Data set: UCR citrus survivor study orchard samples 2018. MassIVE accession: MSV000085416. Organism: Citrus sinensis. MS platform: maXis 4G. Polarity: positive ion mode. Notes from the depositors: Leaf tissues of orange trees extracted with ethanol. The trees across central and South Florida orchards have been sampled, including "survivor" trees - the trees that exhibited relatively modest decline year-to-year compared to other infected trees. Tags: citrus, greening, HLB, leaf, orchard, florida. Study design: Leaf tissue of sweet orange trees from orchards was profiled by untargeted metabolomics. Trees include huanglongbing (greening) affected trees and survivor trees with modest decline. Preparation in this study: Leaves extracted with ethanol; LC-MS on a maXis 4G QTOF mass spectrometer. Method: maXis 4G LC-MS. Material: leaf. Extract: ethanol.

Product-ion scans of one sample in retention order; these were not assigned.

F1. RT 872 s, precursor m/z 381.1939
+++ [> 25 %]: 313.1424; 381.1926; 237.1102; 209.0805; 243.9436
++ [5–25 %]: 137.0563; 206.1327; 379.2278; 287.2400; 179.0750

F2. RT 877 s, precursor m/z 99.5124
+++ [> 25 %]: 97.0095; 88.0047
++ [5–25 %]: 89.0018; 78.9989; 98.0086; 96.9831; 83.9982; 90.8740

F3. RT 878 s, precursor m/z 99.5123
+++ [> 25 %]: 97.0093; 88.0041
++ [5–25 %]: 89.0041; 98.0079; 78.9991; 79.9963; 96.0091; 76.1074; 93.9995

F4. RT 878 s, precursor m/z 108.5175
+++ [> 25 %]: 87.0040; 98.0144; 77.9990; 97.0105; 86.0075; 96.0085
++ [5–25 %]: 85.0060; 105.0154; 99.0148; 78.9975

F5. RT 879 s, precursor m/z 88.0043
+++ [> 25 %]: 88.0045; 77.9977; 75.0019

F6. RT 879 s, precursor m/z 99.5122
+++ [> 25 %]: 97.0094; 88.0043; 98.0062
++ [5–25 %]: 89.0027; 78.9991; 87.0034

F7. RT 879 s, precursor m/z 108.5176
+++ [> 25 %]: 87.0043; 96.0094; 98.0133; 77.9984
++ [5–25 %]: 88.0035; 82.9963; 97.0107; 86.0071; 76.0010; 95.0105

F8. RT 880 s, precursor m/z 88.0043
+++ [> 25 %]: 77.9989; 85.0069; 88.0038; 79.0000; 86.0086
++ [5–25 %]: 81.9995; 82.9957

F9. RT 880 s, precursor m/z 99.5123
+++ [> 25 %]: 97.0098; 88.0042; 98.0061; 89.0032; 78.9988
++ [5–25 %]: 87.0041; 96.0101; 79.0169; 83.9982; 93.0010

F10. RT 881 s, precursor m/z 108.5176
+++ [> 25 %]: 87.0043; 96.0089; 77.9988
++ [5–25 %]: 86.0054; 98.0137; 82.9962; 99.9475
+ [≤ 5 %]: 97.0152

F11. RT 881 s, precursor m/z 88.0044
+++ [> 25 %]: 77.9999; 88.0067; 85.0030; 80.9406; 82.9982

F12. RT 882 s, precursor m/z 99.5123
+++ [> 25 %]: 97.0097; 87.0044; 88.0047; 89.0035
++ [5–25 %]: 78.9988; 96.0079; 98.0013; 84.9480; 91.9076; 87.9795

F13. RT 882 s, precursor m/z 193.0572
+++ [> 25 %]: 170.0414; 161.0356; 185.0602; 143.0253; 152.0302; 193.0578; 133.0421; 191.0540; 175.0407
++ [5–25 %]: 135.0438

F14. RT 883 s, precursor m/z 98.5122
+++ [> 25 %]: 87.0035; 96.0090
++ [5–25 %]: 77.9986; 97.0082; 88.0052; 86.0069; 78.9988
+ [≤ 5 %]: 82.9961

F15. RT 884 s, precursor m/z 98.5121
+++ [> 25 %]: 87.0042; 96.0096
++ [5–25 %]: 77.9990; 97.0098; 88.0048; 86.0043
+ [≤ 5 %]: 82.9973

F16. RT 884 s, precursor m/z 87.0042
+++ [> 25 %]: 87.0051; 85.0095; 81.9804
++ [5–25 %]: 82.0986

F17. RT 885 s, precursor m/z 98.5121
+++ [> 25 %]: 87.0042; 96.0098; 77.9992
++ [5–25 %]: 88.0048; 97.0095
+ [≤ 5 %]: 95.0156; 82.9947

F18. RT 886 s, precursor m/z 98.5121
+++ [> 25 %]: 87.0040; 96.0097; 77.9987
++ [5–25 %]: 97.0095; 88.0031; 82.9967
+ [≤ 5 %]: 79.0003

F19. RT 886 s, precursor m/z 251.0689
+++ [> 25 %]: 251.0681
++ [5–25 %]: 230.0824; 195.0602; 199.0666; 203.8752; 154.0882; 118.9445; 201.9494; 213.0917; 221.2587

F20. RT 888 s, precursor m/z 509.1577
+++ [> 25 %]: 281.0795; 251.0687; 282.0815
++ [5–25 %]: 299.0911; 252.0705

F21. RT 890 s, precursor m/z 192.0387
+++ [> 25 %]: 189.0510; 172.0216; 192.0416; 146.9619; 128.9506; 177.0516; 140.0279; 128.9733; 167.0271; 170.0414

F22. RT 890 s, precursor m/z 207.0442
+++ [> 25 %]: 84.9593; 125.9849; 143.9973; 196.0378; 128.9521
++ [5–25 %]: 207.0456; 200.0484; 162.0023; 187.0220; 129.0213

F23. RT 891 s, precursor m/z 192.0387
+++ [> 25 %]: 128.9527; 185.0552; 172.0270; 189.0510; 192.0389; 150.9558; 167.9740; 170.9422; 128.0618; 149.9566

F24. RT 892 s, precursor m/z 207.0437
+++ [> 25 %]: 125.9855; 84.9591; 128.9496; 207.0439; 143.9945
++ [5–25 %]: 187.0346; 113.9625; 194.0522; 161.1375; 97.9938

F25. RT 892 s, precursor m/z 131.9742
+++ [> 25 %]: 122.0200; 86.0954; 113.9659; 90.9043; 88.0117; 121.9653; 131.9745; 80.9932; 118.9815; 116.9696

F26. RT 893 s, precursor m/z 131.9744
+++ [> 25 %]: 122.0191; 86.0956; 121.9651; 113.9644; 88.0115
++ [5–25 %]: 128.9505; 83.9957; 80.9954; 89.9393; 90.9882

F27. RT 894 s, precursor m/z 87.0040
+++ [> 25 %]: 87.0047; 77.0014; 85.0093; 82.0017; 84.0131

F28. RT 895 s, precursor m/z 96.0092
+++ [> 25 %]: 87.0035; 96.0105
++ [5–25 %]: 77.0027; 77.9979; 86.0103

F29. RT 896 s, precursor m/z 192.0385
+++ [> 25 %]: 172.0268; 128.9503; 192.0395; 164.9863; 160.0155; 177.0318; 189.0647; 175.0453; 185.0601; 164.0300

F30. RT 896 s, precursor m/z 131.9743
+++ [> 25 %]: 90.9037; 86.0966; 113.9651; 99.0088; 122.0190; 117.9366; 121.9666; 85.9463; 109.0259; 109.0015

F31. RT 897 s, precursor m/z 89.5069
+++ [> 25 %]: 87.0040; 77.9990
++ [5–25 %]: 86.0059; 81.9380; 82.9971

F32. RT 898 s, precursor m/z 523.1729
+++ [> 25 %]: 265.0852; 281.0775; 267.1018
++ [5–25 %]: 266.0886; 243.0679; 268.1071; 498.4885; 411.1390; 267.0638; 303.0495

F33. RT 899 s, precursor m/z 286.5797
+++ [> 25 %]: 229.0887; 266.0714; 264.8756; 213.0519; 257.0641; 202.8794; 246.8624; 280.8844
++ [5–25 %]: 274.0673; 264.0710

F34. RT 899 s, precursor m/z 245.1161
+++ [> 25 %]: 189.0555; 245.1177; 243.0650; 243.1007
++ [5–25 %]: 201.0556; 187.0402; 175.0396; 131.0493; 190.0587; 210.0733

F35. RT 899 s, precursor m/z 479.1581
+++ [> 25 %]: 251.0687
++ [5–25 %]: 252.0719; 269.0806

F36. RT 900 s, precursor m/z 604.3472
+++ [> 25 %]: 349.1407; 345.2403
++ [5–25 %]: 346.2417; 350.1464; 243.1718; 213.0543; 491.1430
+ [≤ 5 %]: 281.0775; 243.0649

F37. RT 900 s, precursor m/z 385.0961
+++ [> 25 %]: 213.0549; 364.0300; 229.0848; 84.9598
++ [5–25 %]: 243.0654; 363.0560; 361.0439; 345.2426; 327.1472; 343.0428

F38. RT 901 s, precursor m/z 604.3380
+++ [> 25 %]: 349.1420; 345.2420
++ [5–25 %]: 346.2466; 281.0807; 243.1715; 350.1469; 213.0544; 125.0564

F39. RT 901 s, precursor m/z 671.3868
+++ [> 25 %]: 349.1426; 345.2409
++ [5–25 %]: 346.2436; 350.1457; 243.0636; 345.1967; 183.0964; 243.1766; 555.6967; 269.0866

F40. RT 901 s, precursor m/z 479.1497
+++ [> 25 %]: 251.0697
++ [5–25 %]: 252.0747; 269.0807
